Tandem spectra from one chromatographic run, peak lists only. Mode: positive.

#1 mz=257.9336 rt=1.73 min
m/z | intensità
:-: | :-:
84.0807 | 310
95.1035 | 195
101.1226 | 154
113.0147 | 303
134.0407 | 95
140.1673 | 157
173.0789 | 186
181.0300 | 36
186.0377 | 222
190.2272 | 70
198.0682 | 999
199.1759 | 120
201.1039 | 125
212.2034 | 155
225.2145 | 92
239.0820 | 189
241.2889 | 532

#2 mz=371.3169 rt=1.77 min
m/z | intensità
:-: | :-:
110.9505 | 60
128.9608 | 516
133.0405 | 48
147.0428 | 348
158.9694 | 191
234.9648 | 44
241.1553 | 293
247.1388 | 35
257.0184 | 32
259.1159 | 999
283.2508 | 37
309.3145 | 56
311.2323 | 61
315.1730 | 57
353.2849 | 142
354.2808 | 89
355.0988 | 37

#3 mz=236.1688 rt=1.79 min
m/z | intensità
:-: | :-:
104.0849 | 999
159.1809 | 69
171.2067 | 170
195.1815 | 107
208.1777 | 115
218.2130 | 170
219.2202 | 48

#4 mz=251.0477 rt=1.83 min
m/z | intensità
:-: | :-:
104.9686 | 72
115.0509 | 39
123.0658 | 31
135.1665 | 83
175.1507 | 143
177.1379 | 70
191.1423 | 344
193.1157 | 229
194.1577 | 101
205.0768 | 83
208.2462 | 70
210.0456 | 51
224.2391 | 45
233.2844 | 999
236.1938 | 84

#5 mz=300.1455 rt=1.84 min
m/z | intensità
:-: | :-:
106.1445 | 50
129.0382 | 58
153.1891 | 41
155.1564 | 45
157.0217 | 66
158.9933 | 128
176.0853 | 58
197.1166 | 36
211.0886 | 64
217.9462 | 108
228.1115 | 34
239.1870 | 48
240.1426 | 375
241.9115 | 54
254.2751 | 100
258.0601 | 64
258.8986 | 73
259.8310 | 45
272.1979 | 109
281.2855 | 69
282.2032 | 217
283.1498 | 999

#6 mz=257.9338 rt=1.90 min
m/z | intensità
:-: | :-:
122.8316 | 440
123.9444 | 404
210.2559 | 359
257.9352 | 999

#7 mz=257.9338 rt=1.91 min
m/z | intensità
:-: | :-:
58.9249 | 286
137.0224 | 263
165.1837 | 472
183.7840 | 53
185.0262 | 128
186.8674 | 85
195.2015 | 999
197.9624 | 398
199.1271 | 373
200.2578 | 158
201.2083 | 823
212.0869 | 193
213.2715 | 403
215.2191 | 919
217.0307 | 422
226.1465 | 98
227.0556 | 329
240.1257 | 559
241.1874 | 313

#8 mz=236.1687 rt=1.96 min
m/z | intensità
:-: | :-:
104.1365 | 999
133.9762 | 35
154.1907 | 45
159.0966 | 223
171.0891 | 136
194.2202 | 64
195.0295 | 44
208.2549 | 48
218.1610 | 239

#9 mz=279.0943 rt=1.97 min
m/z | intensità
:-: | :-:
101.8937 | 25
111.0641 | 24
112.1478 | 24
131.1269 | 24
236.0045 | 25
279.0940 | 999

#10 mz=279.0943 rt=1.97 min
m/z | intensità
:-: | :-:
59.0578 | 43
98.9585 | 130
135.1610 | 34
137.0792 | 145
145.0166 | 127
147.0297 | 79
148.9140 | 297
151.1641 | 54
159.0992 | 150
163.1715 | 134
164.9682 | 202
172.9809 | 112
187.1215 | 151
189.1969 | 85
193.2070 | 139
195.2375 | 163
197.2422 | 65
205.0869 | 806
209.0491 | 43
219.0608 | 524
221.1444 | 109
223.2188 | 217
238.1512 | 86
244.1951 | 107
251.2332 | 257
261.1429 | 999
262.1706 | 190
264.1921 | 153

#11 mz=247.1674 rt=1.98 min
m/z | intensità
:-: | :-:
104.9920 | 126
109.9015 | 52
124.0873 | 999
162.8582 | 53
247.1678 | 130

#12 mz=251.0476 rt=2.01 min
m/z | intensità
:-: | :-:
131.0387 | 34
133.0158 | 65
149.1359 | 192
179.1174 | 33
181.1976 | 198
186.1627 | 42
191.0952 | 86
193.0382 | 418
195.0895 | 33
205.1715 | 119
208.1658 | 87
209.1990 | 35
215.2180 | 327
223.1329 | 53
233.1787 | 999
234.2812 | 36

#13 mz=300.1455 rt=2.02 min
m/z | intensità
:-: | :-:
67.0041 | 47
89.0103 | 97
103.0316 | 53
123.0987 | 37
138.0659 | 77
141.9914 | 58
151.0802 | 32
158.9882 | 178
171.0990 | 61
199.1208 | 69
214.8608 | 118
215.9669 | 114
226.1130 | 183
240.2617 | 380
241.0868 | 37
241.8394 | 39
253.1160 | 217
264.1239 | 167
265.0879 | 109
282.3445 | 410
283.1654 | 999

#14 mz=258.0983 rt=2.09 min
m/z | intensità
:-: | :-:
166.2175 | 14
182.2098 | 14
184.0244 | 16
198.8048 | 17
233.2711 | 15
258.0970 | 999

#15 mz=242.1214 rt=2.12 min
m/z | intensità
:-: | :-:
59.0835 | 45
88.1231 | 80
102.0729 | 32
154.1131 | 48
156.9856 | 41
163.0809 | 42
170.1022 | 50
179.1039 | 201
182.0685 | 389
184.1047 | 80
186.2298 | 36
196.1745 | 33
206.1785 | 91
207.1687 | 80
210.1108 | 161
225.1535 | 999
226.2489 | 151

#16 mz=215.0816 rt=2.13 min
m/z | intensità
:-: | :-:
131.0692 | 904
137.1173 | 999
170.9713 | 910
188.8039 | 808

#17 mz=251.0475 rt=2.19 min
m/z | intensità
:-: | :-:
117.0868 | 120
121.1293 | 65
123.1055 | 55
127.0056 | 41
129.0480 | 48
132.1430 | 32
145.1478 | 34
153.1190 | 93
174.9109 | 168
176.9462 | 152
189.1424 | 92
190.1161 | 83
191.2337 | 142
194.1259 | 114
205.1158 | 177
209.1106 | 49
215.2114 | 188
215.8470 | 105
219.1631 | 61
220.1914 | 46
223.0581 | 33
233.0807 | 999
234.0229 | 158

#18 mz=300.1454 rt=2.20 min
m/z | intensità
:-: | :-:
101.1184 | 41
128.0156 | 53
129.1273 | 35
132.0243 | 63
200.1264 | 34
215.0422 | 46
216.0977 | 92
219.9328 | 62
222.1877 | 82
225.2876 | 35
228.1803 | 31
240.1038 | 147
241.0236 | 150
242.1469 | 250
253.2611 | 71
258.1549 | 84
264.2907 | 209
265.1956 | 174
268.1538 | 34
272.2249 | 50
280.8820 | 44
282.1116 | 999
283.1286 | 845
291.1917 | 73

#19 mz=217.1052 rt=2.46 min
m/z | intensità
:-: | :-:
86.0733 | 33
111.0979 | 270
112.1543 | 130
128.0142 | 999
128.9962 | 105
147.1734 | 75
154.0849 | 130
156.1078 | 31
199.1389 | 92

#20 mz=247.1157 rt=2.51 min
m/z | intensità
:-: | :-:
105.0158 | 168
121.0298 | 167
123.1131 | 365
129.0084 | 290
135.1374 | 328
140.1723 | 120
141.0051 | 245
142.8985 | 652
144.0875 | 239
151.1053 | 245
159.0895 | 58
160.1442 | 115
164.9845 | 67
171.1968 | 318
200.1316 | 229
201.0598 | 116
202.1447 | 209
205.0897 | 277
214.2188 | 378
217.1500 | 496
218.1923 | 239
219.0929 | 139
229.1768 | 999
230.1058 | 256

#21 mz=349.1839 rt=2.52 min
m/z | intensità
:-: | :-:
131.1645 | 47
177.2274 | 41
199.2441 | 83
201.2200 | 53
202.1889 | 55
213.0654 | 32
217.1996 | 120
218.2596 | 33
232.9327 | 59
243.1469 | 999
244.1065 | 40
252.2700 | 53
267.0286 | 93
285.1368 | 31
289.3044 | 37
291.2227 | 37
292.1797 | 42
305.1062 | 85
307.3004 | 40
317.3253 | 51
331.1568 | 489
340.3713 | 783

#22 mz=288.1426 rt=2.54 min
m/z | intensità
:-: | :-:
152.0899 | 117
170.1140 | 30
182.1012 | 476
187.1436 | 57
190.1990 | 38
199.9514 | 324
203.1103 | 156
205.1510 | 39
206.1798 | 90
225.1497 | 38
226.1616 | 999
228.1245 | 137
229.2245 | 192
240.1379 | 72
241.1943 | 143
242.2180 | 139
246.2119 | 51
253.2613 | 83
255.1779 | 155
256.2043 | 173
258.1098 | 37
270.1653 | 734
271.1443 | 345

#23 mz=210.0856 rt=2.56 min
m/z | intensità
:-: | :-:
107.1361 | 648
122.0294 | 38
193.0889 | 999

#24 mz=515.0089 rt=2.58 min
m/z | intensità
:-: | :-:
104.9926 | 306
186.9961 | 999
268.9994 | 556

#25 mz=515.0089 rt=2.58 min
m/z | intensità
:-: | :-:
269.0090 | 64
351.0288 | 134
431.2367 | 41
432.9688 | 999

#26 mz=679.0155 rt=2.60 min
m/z | intensità
:-: | :-:
432.9601 | 32
513.9807 | 110
515.3099 | 999
596.9586 | 115

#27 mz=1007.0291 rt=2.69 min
m/z | intensità
:-: | :-:
678.9877 | 106
760.8445 | 63
841.1199 | 62
842.8365 | 999
923.6255 | 32
924.8447 | 212

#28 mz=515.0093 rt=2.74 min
m/z | intensità
:-: | :-:
104.9925 | 301
186.9960 | 999
268.9994 | 540

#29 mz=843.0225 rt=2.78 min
m/z | intensità
:-: | :-:
514.9394 | 302
596.8768 | 95
677.5302 | 71
678.9034 | 999
760.1399 | 88
760.9666 | 319

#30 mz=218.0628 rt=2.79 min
m/z | intensità
:-: | :-:
130.0102 | 21
218.0618 | 999

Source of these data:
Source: Homo sapiens
Acquired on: LTQ Orbitrap Velos
Treatment: SARS-CoV-2 infection (USA-WA1/2020)
Material: cells
Strain: HEK293T-ACE2
Data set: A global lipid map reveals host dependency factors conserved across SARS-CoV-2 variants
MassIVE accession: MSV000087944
